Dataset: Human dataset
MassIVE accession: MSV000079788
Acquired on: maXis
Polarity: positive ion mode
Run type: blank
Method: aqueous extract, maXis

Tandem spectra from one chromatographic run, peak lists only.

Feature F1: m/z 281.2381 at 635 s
[149.0182, 999]
[150.0212, 122]
[121.0232, 112]
[97.0586, 67]

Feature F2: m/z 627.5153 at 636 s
[327.2198, 999]
[328.2228, 187]
[321.2310, 122]
[624.0208, 107]
[627.5154, 96]
[341.2967, 91]
[325.2010, 71]
[342.2969, 64]
[283.2775, 63]
[302.1382, 63]
[203.1745, 62]
[267.2570, 59]
[301.1327, 58]
[145.0943, 57]
[306.2375, 57]
[624.3746, 53]
[305.2338, 53]
[323.1981, 51]
[123.1074, 47]
[349.2230, 46]
[327.0744, 43]
[207.1931, 43]

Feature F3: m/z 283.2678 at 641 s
[111.0822, 999]
[145.1008, 871]
[197.1306, 840]
[233.9065, 753]
[161.1007, 733]
[201.1316, 697]
[153.1293, 666]
[96.0906, 630]
[149.1314, 615]
[199.1523, 599]
[227.1413, 594]
[150.1388, 584]
[243.1807, 584]
[215.1497, 543]
[91.0532, 527]
[185.1352, 522]
[252.1143, 517]
[202.1720, 512]
[253.1551, 507]
[171.0826, 497]
[125.0964, 492]
[229.1614, 492]

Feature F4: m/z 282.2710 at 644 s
[149.0177, 999]
[173.1253, 894]
[163.1095, 757]
[128.0995, 736]
[171.1131, 694]
[147.0754, 689]
[150.0215, 662]
[133.0980, 631]
[149.1242, 631]
[131.0811, 599]
[155.0821, 589]
[163.1395, 579]
[199.1033, 562]
[181.0943, 552]
[225.1571, 541]
[95.0826, 526]
[119.0833, 526]
[201.1262, 526]
[171.0744, 520]
[177.1188, 515]
[257.2231, 505]
[192.8656, 494]

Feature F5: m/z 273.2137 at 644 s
[273.2132, 999]
[258.1921, 210]
[163.1073, 185]
[105.0670, 184]
[147.0763, 167]
[135.0779, 164]
[201.1586, 164]
[161.1289, 163]
[145.0956, 160]
[111.0773, 153]
[123.1135, 151]
[203.1347, 150]
[189.1609, 142]
[160.1176, 136]
[271.2759, 136]
[131.0809, 135]
[211.1453, 135]
[156.0924, 132]
[171.1105, 130]
[186.0976, 130]
[255.2033, 123]
[107.0831, 120]

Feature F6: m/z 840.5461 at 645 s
[184.0683, 999]
[655.5457, 455]
[577.5012, 309]
[578.5040, 228]
[656.5503, 191]
[659.5716, 128]
[653.5287, 121]
[657.5560, 101]
[579.5131, 76]
[185.0712, 73]
[658.5657, 60]
[580.5199, 55]
[339.2775, 51]
[265.2495, 50]
[363.2830, 48]
[651.5173, 48]
[123.1187, 47]
[652.5160, 47]
[660.5869, 46]
[698.5964, 45]
[605.5258, 43]
[654.5323, 43]

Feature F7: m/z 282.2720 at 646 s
[129.0645, 999]
[201.1242, 984]
[119.0831, 909]
[133.0970, 909]
[121.0249, 886]
[121.0975, 864]
[145.0938, 856]
[197.1248, 834]
[182.1027, 789]
[192.8639, 789]
[150.0221, 714]
[159.0709, 714]
[185.1273, 699]
[199.1481, 691]
[226.1190, 668]
[229.1563, 668]
[135.1129, 608]
[155.9948, 593]
[186.8716, 586]
[227.1361, 586]
[175.1070, 563]
[144.1124, 556]

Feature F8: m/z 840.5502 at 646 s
[184.0685, 999]
[655.5456, 421]
[577.5041, 270]
[656.5485, 247]
[578.5072, 208]
[657.5575, 173]
[579.5136, 150]
[659.5753, 123]
[653.5326, 120]
[654.5316, 103]
[207.9915, 83]
[341.2922, 77]
[185.0706, 62]
[402.2903, 59]
[652.5090, 58]
[267.2575, 54]
[109.0934, 50]
[95.0827, 50]
[203.1708, 47]
[137.0892, 46]
[339.2768, 44]
[123.1119, 44]

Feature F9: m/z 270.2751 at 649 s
[270.2736, 999]
[258.1935, 780]
[109.1020, 735]
[159.1146, 696]
[171.1184, 696]
[143.0801, 662]
[123.0781, 640]
[147.0741, 640]
[203.1373, 623]
[157.0973, 606]
[147.1145, 600]
[133.0977, 595]
[111.0816, 589]
[155.0841, 550]
[188.1183, 539]
[173.0901, 528]
[201.1560, 522]
[169.0941, 517]
[229.1473, 511]
[149.1287, 500]
[213.1173, 500]
[105.0698, 438]

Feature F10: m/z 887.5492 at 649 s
[627.5221, 999]
[341.2986, 756]
[283.0135, 603]
[628.5275, 550]
[629.5383, 446]
[184.0705, 258]
[605.5411, 256]
[342.3037, 180]
[630.5407, 155]
[395.3092, 137]
[361.2719, 130]
[203.1747, 121]
[109.0987, 116]
[107.0838, 108]
[269.2215, 106]
[267.2629, 103]
[887.5529, 92]
[171.1177, 84]
[421.2571, 84]
[603.5198, 75]
[121.0976, 74]
[271.2359, 73]

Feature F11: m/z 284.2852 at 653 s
[284.2839, 999]
[111.0765, 410]
[161.1241, 327]
[187.1400, 294]
[121.0958, 277]
[135.0770, 277]
[282.2103, 273]
[185.1277, 271]
[133.0956, 259]
[143.0787, 248]
[171.1112, 237]
[151.1030, 219]
[177.1211, 216]
[149.0894, 212]
[229.1475, 212]
[105.0666, 209]
[173.1289, 209]
[165.1209, 203]
[238.8752, 202]
[175.1398, 200]
[134.0912, 198]
[147.1084, 196]

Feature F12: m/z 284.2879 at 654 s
[284.2862, 999]
[135.0765, 346]
[147.1116, 346]
[269.2189, 275]
[133.0967, 268]
[109.0997, 266]
[159.1121, 252]
[231.1634, 205]
[201.1546, 194]
[229.1510, 194]
[157.0961, 174]
[115.0523, 172]
[119.0793, 168]
[137.0934, 168]
[217.1527, 168]
[107.0792, 167]
[135.1118, 161]
[203.1360, 160]
[238.8727, 159]
[282.2137, 159]
[135.0968, 155]
[151.1082, 155]
